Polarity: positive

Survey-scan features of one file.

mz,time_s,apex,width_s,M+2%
679.670,1066,4.4e1,4,-
331.203,1066,1.5e1,5,-
601.528,1067,6.1e1,6,-
553.539,1067,6.0e1,3,-
599.515,1067,5.1e1,3,-
520.474,1067,3.9e1,4,-
559.479,1067,3.7e1,3,-
512.505,1067,3.4e1,2,-
571.482,1067,3.0e1,3,-
585.608,1067,1.5e1,4,-
573.499,1067,5.6e1,5,-
413.277,1067,3.0e1,8,-
103.506,1069,3.8e1,2,-
748.581,1069,2.6e1,4,-
158.004,1070,4.4e1,5,-
420.789,1070,3.7e1,4,-
328.887,1070,3.3e1,3,-
272.881,1070,5.6e1,5,-
325.817,1070,2.2e1,4,-
169.975,1071,6.4e1,7,-
108.963,1071,2.3e1,3,-
126.966,1071,3.6e1,4,-
592.641,1072,2.3e1,4,-
445.804,1072,1.7e1,3,-
546.644,1072,1.7e1,3,-
180.967,1072,1.7e1,5,-
253.907,1073,6.3e1,4,-
354.833,1073,4.3e1,5,-
314.816,1073,3.4e1,5,-
139.466,1073,1.9e1,5,-
312.807,1073,2.7e1,4,-
426.756,1073,2.5e1,5,-
255.915,1073,1.9e1,3,-
341.813,1074,5.2e1,5,-
133.930,1074,4.8e1,3,-
293.855,1074,4.7e1,4,-
126.961,1074,2.5e1,15,-
294.863,1075,2.5e1,8,-
153.988,1075,2.2e1,4,-
155.961,1075,1.5e1,4,-
